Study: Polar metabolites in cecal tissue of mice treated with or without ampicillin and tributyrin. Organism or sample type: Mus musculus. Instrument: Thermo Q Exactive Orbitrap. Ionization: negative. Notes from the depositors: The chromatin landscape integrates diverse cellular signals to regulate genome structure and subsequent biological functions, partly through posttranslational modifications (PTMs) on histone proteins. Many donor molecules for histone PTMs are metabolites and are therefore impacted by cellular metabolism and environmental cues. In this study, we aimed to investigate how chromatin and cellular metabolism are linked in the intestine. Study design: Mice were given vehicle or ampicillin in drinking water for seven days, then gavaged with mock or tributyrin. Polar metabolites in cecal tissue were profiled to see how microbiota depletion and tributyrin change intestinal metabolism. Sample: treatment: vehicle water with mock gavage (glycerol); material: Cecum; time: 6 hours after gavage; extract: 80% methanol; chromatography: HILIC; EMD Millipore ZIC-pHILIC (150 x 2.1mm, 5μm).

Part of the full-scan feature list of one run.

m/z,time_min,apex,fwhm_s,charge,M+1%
89.025,0.27,4.7e5,75,-,-
91.030,0.50,3.1e5,22,-,-
82.041,0.53,4.8e5,14,-,-
82.041,0.80,4.8e5,12,1,4
106.041,1.06,1.6e7,8,1,5
107.036,1.06,2.2e6,8,1,4
110.036,1.06,1.0e6,8,-,-
82.041,1.06,1.0e6,14,1,2
65.014,1.06,9.4e5,8,-,-
145.052,1.06,9.2e5,8,1,7
92.026,1.06,8.9e5,8,-,-
132.057,1.06,8.4e5,8,1,7
91.030,1.06,7.7e5,8,-,-
121.052,1.06,6.1e5,8,-,-
120.057,1.06,5.3e5,8,-,-
133.052,1.06,5.3e5,8,-,-
66.010,1.06,5.1e5,8,-,-
131.036,1.06,5.0e5,8,-,-
68.014,1.06,4.9e5,8,-,-
130.041,1.06,4.4e5,8,-,-
118.041,1.06,4.0e5,8,-,-
157.052,1.06,3.3e5,8,-,-
136.052,1.06,3.3e5,8,-,-
159.068,1.06,3.1e5,8,-,-
147.068,1.06,3.1e5,8,-,-
61.988,1.19,8.0e5,28,-,-
89.025,1.56,4.3e5,20,-,-
66.010,1.56,3.3e5,22,-,-
82.030,1.66,3.3e5,46,-,-
106.041,1.69,1.1e7,41,1,5
83.025,1.69,2.5e6,77,-,-
109.041,1.69,9.7e5,39,1,5
82.041,1.69,6.9e5,67,-,-
145.052,1.69,6.7e5,39,-,-
91.030,1.69,5.2e5,44,-,-
121.052,1.69,4.4e5,37,-,-
133.052,1.69,3.8e5,39,-,-
131.036,1.69,3.2e5,39,-,-
701.513,1.89,3.0e6,11,1,44
727.529,1.89,1.6e6,11,1,46
723.497,1.89,1.5e6,11,1,46
751.529,1.89,1.3e6,13,1,47
725.513,1.89,8.9e5,11,1,45
841.503,1.89,8.7e5,11,1,50
489.277,1.89,7.4e5,13,1,34
843.518,1.89,6.8e5,11,1,45
729.544,1.89,6.5e5,11,1,43
465.304,1.92,3.0e7,11,1,30
865.503,1.92,5.5e6,11,1,56
473.282,1.92,4.3e6,13,1,31
819.518,1.92,2.6e6,11,1,50
699.497,1.92,2.2e6,11,1,46
817.503,1.92,2.0e6,11,1,50
653.302,1.92,7.9e5,23,1,37
793.502,1.92,5.2e5,13,-,-
479.320,1.92,4.7e5,11,1,38
673.482,1.92,4.2e5,11,1,43
477.304,1.92,3.9e5,13,1,27
750.518,1.92,3.3e5,13,-,-
845.533,1.92,3.3e5,11,1,45
298.943,1.95,1.7e6,13,1,4
463.289,1.95,1.1e6,11,1,31
65.998,1.98,4.4e5,41,-,-
421.227,2.04,6.0e5,20,1,27
165.041,2.04,4.2e5,18,-,-
637.361,2.04,1.9e6,9,1,41
651.376,2.04,1.5e6,9,1,41
591.340,2.04,1.2e6,7,1,37
531.303,2.04,1.1e6,7,1,31
577.324,2.04,1.0e6,7,1,30
665.392,2.04,7.2e5,9,1,43
605.355,2.04,6.3e5,7,1,39
563.308,2.04,4.3e5,7,-,-
279.163,2.07,1.6e6,12,1,13
353.216,2.07,3.6e5,18,-,-
697.292,2.07,7.0e6,14,1,38
623.345,2.07,1.5e6,7,1,39
609.329,2.07,7.8e5,7,1,38
665.356,2.07,5.6e5,9,1,39
637.505,2.07,3.3e5,12,1,53
265.148,2.10,5.7e7,12,1,12
307.158,2.10,3.3e6,9,1,13
293.179,2.10,2.3e6,14,1,19
293.143,2.10,2.2e6,9,1,13
309.174,2.10,9.3e5,14,1,14
279.127,2.10,5.5e5,10,-,-
321.174,2.10,5.4e5,12,-,-
335.190,2.10,5.3e5,12,-,-
79.957,2.10,4.7e5,14,-,-
353.200,2.10,4.0e5,14,-,-
337.184,2.10,3.8e5,12,-,-
96.960,2.10,3.6e5,11,-,-
681.297,2.10,1.6e7,12,1,38
655.422,2.10,2.9e6,12,1,42
640.400,2.10,1.7e6,10,1,39
441.253,2.10,5.9e5,14,1,24
663.521,2.10,4.0e5,12,-,-
490.358,2.10,3.2e5,10,-,-
311.169,2.12,6.1e7,12,1,19
325.184,2.12,4.8e7,14,1,21
297.153,2.12,3.5e7,10,1,17
339.200,2.12,1.8e7,18,1,19
283.137,2.12,1.6e6,10,1,16
275.169,2.12,1.5e6,9,1,16
405.313,2.12,1.4e6,16,-,-
323.169,2.12,9.9e5,10,-,-
183.012,2.12,7.2e5,12,-,-
303.200,2.12,6.7e5,9,-,-
336.327,2.12,5.8e5,17,-,-
209.085,2.12,3.7e5,12,-,-
431.338,2.12,3.3e5,16,-,-
686.421,2.13,3.5e6,10,1,44
700.437,2.13,2.7e6,10,1,50
672.406,2.13,1.8e6,10,1,38
714.453,2.13,1.2e6,10,1,44
535.273,2.13,1.0e6,10,1,28
481.299,2.13,7.2e5,16,-,-
457.226,2.13,5.8e5,10,1,30
795.516,2.13,5.3e5,10,1,65
731.524,2.13,5.1e5,7,1,48
794.509,2.13,5.1e5,10,-,-
499.364,2.13,5.0e5,10,1,30
840.556,2.13,3.8e5,9,1,41
671.145,2.13,3.7e5,14,-,-
283.264,2.15,9.2e7,14,1,19
374.245,2.15,4.6e6,14,-,-
269.122,2.15,1.6e6,10,1,20
311.296,2.15,1.4e6,10,1,28
329.270,2.15,1.2e6,14,1,20
327.233,2.15,1.2e6,12,1,26
281.122,2.15,5.6e5,9,-,-
281.143,2.15,4.7e5,10,-,-
301.217,2.15,3.3e5,12,-,-
641.573,2.16,1.2e7,10,1,42
687.578,2.16,6.7e6,12,1,46
715.610,2.16,4.0e6,10,1,48
745.504,2.16,1.9e6,12,-,-
639.557,2.16,1.9e6,12,1,49
658.517,2.16,1.7e6,12,1,37
447.333,2.16,1.1e6,14,1,24
637.542,2.16,1.0e6,10,1,38
769.503,2.16,6.8e5,23,-,-
743.475,2.16,6.5e5,12,-,-
605.406,2.16,6.0e5,9,-,-
669.605,2.16,5.9e5,9,1,41
551.269,2.16,5.8e5,14,-,-
656.501,2.16,5.3e5,10,1,49
697.470,2.16,5.3e5,9,-,-
461.267,2.16,5.0e5,9,-,-
457.317,2.16,4.7e5,9,-,-
438.271,2.16,4.4e5,9,-,-
797.534,2.16,4.4e5,23,-,-
655.150,2.16,3.9e5,12,1,29
719.489,2.16,3.8e5,16,-,-
471.332,2.16,3.6e5,9,-,-
439.273,2.16,3.4e5,19,-,-
556.268,2.16,3.2e5,9,-,-
459.369,2.16,3.1e5,14,-,-
403.306,2.18,3.7e7,16,1,24
281.249,2.18,9.3e6,14,1,19
420.250,2.18,4.1e6,14,1,22
303.233,2.18,3.0e6,12,1,26
116.929,2.18,1.8e6,10,-,-
73.012,2.18,1.5e6,10,-,-
393.278,2.18,1.3e6,10,1,27
255.106,2.18,1.1e6,9,-,-
269.249,2.18,9.2e5,12,1,24
329.249,2.18,4.6e5,10,-,-
305.249,2.18,4.3e5,12,-,-
309.280,2.18,4.2e5,12,-,-
352.322,2.18,4.1e5,12,-,-
417.286,2.18,4.0e5,16,-,-
251.096,2.18,3.7e5,10,-,-
357.301,2.18,3.4e5,14,-,-
249.153,2.18,3.2e5,9,-,-
413.197,2.18,3.2e5,14,-,-
171.103,2.18,3.1e5,12,-,-
747.518,2.19,3.4e7,14,-,-
613.541,2.19,1.9e7,12,1,42
695.564,2.19,8.9e6,10,1,43
723.596,2.19,4.9e6,10,1,54
659.547,2.19,4.1e6,12,1,41
611.526,2.19,2.5e6,12,1,44
694.568,2.19,2.4e6,10,-,-
771.517,2.19,2.3e6,12,-,-
842.555,2.19,1.5e6,23,-,-
761.533,2.19,1.5e6,12,-,-
762.542,2.19,1.3e6,10,1,37
722.598,2.19,1.2e6,5,-,-
609.510,2.19,1.2e6,10,1,37
477.343,2.19,1.1e6,14,1,27
798.545,2.19,1.0e6,9,1,46
870.588,2.19,9.8e5,19,-,-
537.289,2.19,9.2e5,10,1,31
492.310,2.19,6.2e5,10,1,25
627.153,2.19,5.3e5,9,-,-
801.566,2.19,5.0e5,7,-,-
733.502,2.19,4.5e5,12,-,-
654.486,2.19,4.0e5,10,-,-
479.279,2.19,3.9e5,10,-,-
547.312,2.19,3.7e5,9,-,-
872.598,2.19,3.5e5,14,-,-
673.480,2.19,3.5e5,28,-,-
599.526,2.19,3.2e5,10,-,-
255.233,2.21,1.3e8,14,1,16
375.275,2.21,5.7e7,16,1,23
279.233,2.21,6.9e6,12,1,18
239.060,2.21,2.3e6,12,-,-
365.246,2.21,1.1e6,10,1,25
236.096,2.21,1.0e6,7,-,-
237.124,2.21,7.7e5,16,-,-
419.301,2.21,6.2e5,14,1,22
223.028,2.21,6.0e5,16,-,-
277.217,2.21,5.8e5,14,1,26
390.286,2.21,5.1e5,16,-,-
244.101,2.21,3.1e5,10,-,-
748.528,2.22,6.4e7,12,1,47
746.513,2.22,4.2e7,12,-,-
774.544,2.22,1.9e7,12,1,56
772.529,2.22,1.8e7,10,1,55
764.524,2.22,1.3e7,12,1,48
585.510,2.22,1.2e7,12,1,40
790.539,2.22,1.1e7,12,1,49
776.559,2.22,9.1e6,12,1,43
459.203,2.22,7.2e6,14,1,34
788.523,2.22,5.7e6,12,1,48
667.533,2.22,5.6e6,12,1,46
778.575,2.22,4.5e6,12,1,52
736.528,2.22,3.2e6,10,1,48
770.513,2.22,2.7e6,10,-,-
449.312,2.22,2.4e6,14,1,22
794.571,2.22,2.0e6,12,1,50
744.501,2.22,1.6e6,9,-,-
666.537,2.22,1.4e6,14,-,-
760.529,2.22,1.3e6,12,-,-
528.273,2.22,8.4e5,12,1,37
847.590,2.22,7.9e5,25,-,-
851.564,2.22,7.9e5,18,-,-
786.508,2.22,7.1e5,12,1,65
868.571,2.22,6.9e5,17,1,48
506.288,2.22,6.3e5,12,-,-
760.493,2.22,5.7e5,10,1,47
538.351,2.22,4.7e5,10,1,45
780.554,2.22,4.7e5,9,-,-
552.272,2.22,4.3e5,12,-,-
669.437,2.22,4.3e5,10,1,50
816.542,2.22,4.0e5,23,-,-
519.281,2.22,3.9e5,9,-,-
814.538,2.22,3.6e5,10,-,-
583.495,2.22,3.5e5,9,-,-
522.320,2.22,3.5e5,10,-,-
253.217,2.24,2.0e6,10,1,18
61.988,2.24,1.8e6,14,-,-
297.243,2.24,1.6e6,16,1,17
301.238,2.24,1.2e6,14,1,19
347.244,2.24,9.8e5,12,1,19
128.010,2.24,8.0e5,16,-,-
241.217,2.24,6.3e5,12,1,20
293.212,2.24,5.2e5,14,1,21
170.021,2.24,3.9e5,16,-,-
277.144,2.24,3.3e5,9,-,-
389.291,2.24,3.2e5,16,-,-
722.513,2.24,5.6e7,10,1,45
750.544,2.24,4.5e7,12,1,46
766.539,2.24,2.9e7,10,1,48
720.498,2.24,1.3e7,10,1,46
726.545,2.24,1.2e7,10,1,44
762.508,2.24,1.0e7,10,1,49
742.540,2.24,1.0e7,12,1,44
738.508,2.24,8.0e6,12,1,47
740.524,2.24,6.3e6,12,1,50
698.513,2.24,5.2e6,12,1,38
630.486,2.24,2.1e6,12,1,34
852.576,2.24,1.9e6,16,-,-
734.513,2.24,1.8e6,10,1,52
736.492,2.24,1.8e6,12,1,45
708.498,2.24,1.1e6,10,-,-
508.304,2.24,1.1e6,12,1,28
672.497,2.24,8.1e5,12,-,-
510.320,2.24,7.8e5,10,-,-
696.496,2.24,7.6e5,9,-,-
764.558,2.24,6.8e5,10,1,55
718.482,2.24,6.5e5,10,-,-
871.590,2.24,5.6e5,14,-,-
770.568,2.24,5.4e5,14,1,44
732.497,2.24,5.2e5,10,-,-
866.555,2.24,5.2e5,19,-,-
756.554,2.24,3.8e5,16,-,-
714.543,2.24,3.7e5,12,-,-
447.297,2.24,3.6e5,16,-,-
710.511,2.24,3.2e5,5,-,-
227.202,2.27,3.0e6,14,1,13
700.529,2.27,7.7e6,12,1,44
828.576,2.27,3.7e6,19,1,47
714.509,2.27,3.5e6,10,1,43
447.134,2.27,3.4e6,12,1,28
854.591,2.27,3.1e6,18,1,57
716.524,2.27,2.3e6,14,1,49
846.586,2.27,1.6e6,23,-,-
821.574,2.27,1.5e6,26,-,-
844.571,2.27,1.4e6,21,1,52
850.561,2.27,1.3e6,18,-,-
694.482,2.27,8.1e5,12,-,-
843.559,2.27,7.3e5,21,-,-
712.529,2.27,6.5e5,12,1,48
449.151,2.27,6.4e5,9,-,-
557.478,2.27,5.3e5,10,1,45
712.492,2.27,5.2e5,10,1,47
825.548,2.27,4.9e5,18,-,-
686.513,2.27,4.7e5,9,-,-
728.524,2.27,4.6e5,17,1,32
838.597,2.27,4.4e5,16,1,46
810.565,2.27,4.2e5,16,1,48
671.466,2.27,4.1e5,25,-,-
788.581,2.27,4.1e5,16,-,-
706.483,2.27,4.0e5,10,-,-
480.273,2.27,3.7e5,9,-,-
812.581,2.27,3.5e5,18,-,-
299.259,2.30,7.3e5,18,-,-
269.212,2.30,4.8e5,16,1,22
830.592,2.30,5.0e6,21,1,50
826.560,2.30,4.6e6,19,1,52
853.579,2.30,9.1e5,18,-,-
688.492,2.30,3.2e5,12,-,-
269.139,2.33,7.1e5,11,1,16
804.576,2.33,1.0e7,21,1,47
802.560,2.33,9.5e6,19,1,47
832.605,2.33,1.6e6,21,1,42
824.545,2.33,9.6e5,18,-,-
555.273,2.33,7.7e5,14,1,32
848.600,2.33,4.7e5,37,1,43
509.289,2.33,4.4e5,14,1,26
295.228,2.36,1.5e6,14,1,21
293.176,2.36,7.9e5,9,-,-
193.090,2.36,6.0e5,7,-,-
65.998,2.36,3.4e5,36,-,-
820.571,2.36,3.0e6,26,-,-
818.555,2.36,2.8e6,25,1,49
800.549,2.36,1.0e6,23,1,40
816.576,2.36,3.6e5,25,1,48
790.597,2.36,3.5e5,16,1,35
199.170,2.39,1.3e6,12,1,12
777.547,2.39,8.5e5,11,-,-
869.557,2.39,3.6e5,12,-,-
822.577,2.42,4.2e5,25,1,19
483.273,2.42,3.4e5,16,1,20
311.223,2.44,1.2e6,14,1,22
185.155,2.44,4.2e5,14,1,14
857.519,2.45,6.0e6,18,1,49
855.503,2.45,8.8e5,18,-,-
871.534,2.45,4.6e5,16,1,51
271.228,2.47,4.3e5,12,1,16
453.301,2.48,6.5e5,16,1,33
171.139,2.50,5.3e6,13,1,11
834.528,2.51,6.1e6,20,-,-
861.550,2.51,4.7e6,18,1,51
859.533,2.51,3.5e6,18,1,48
838.561,2.51,1.3e6,23,1,51
856.507,2.51,4.9e5,16,-,-
106.041,2.53,1.2e7,14,1,6
110.036,2.53,7.0e5,11,-,-
145.052,2.53,6.3e5,14,-,-
132.057,2.53,5.7e5,22,-,-
91.030,2.53,5.5e5,14,-,-
120.057,2.53,4.8e5,14,-,-
133.052,2.53,4.1e5,13,-,-
130.041,2.53,4.0e5,13,-,-
121.052,2.53,3.7e5,13,-,-
118.041,2.53,3.3e5,14,-,-
835.533,2.54,6.0e6,18,1,59
833.519,2.54,4.8e6,16,-,-
810.530,2.54,4.1e6,22,1,50
808.511,2.54,5.2e5,18,1,46
807.503,2.54,5.1e5,18,-,-
831.504,2.54,3.7e5,16,-,-
832.511,2.54,3.2e5,16,-,-
92.026,2.56,5.1e5,22,-,-
65.014,2.56,3.6e5,34,-,-
253.144,2.56,3.2e5,11,1,15
82.030,2.56,3.1e5,36,-,-
786.530,2.57,3.0e6,20,1,46
812.543,2.57,1.5e6,22,1,45
788.545,2.60,6.3e6,27,1,47
760.515,2.60,6.1e5,25,-,-
157.123,2.65,4.2e6,9,1,10
469.296,2.66,1.4e6,18,1,35
221.082,2.68,3.7e5,9,1,12
616.471,2.69,3.3e5,16,1,38
151.040,2.71,1.0e6,11,1,8
270.117,2.71,4.0e5,13,1,17
455.317,2.72,6.7e6,14,1,32
747.566,2.72,3.3e6,18,1,43
91.030,2.74,3.1e5,12,-,-
763.561,2.75,1.4e6,18,1,46
485.291,2.75,7.6e5,14,1,30
187.098,2.77,3.3e5,11,-,-
143.108,2.80,5.0e6,9,1,9
759.520,2.81,5.4e5,12,-,-
389.270,2.83,8.5e5,7,1,24
121.030,2.83,7.8e5,9,-,-
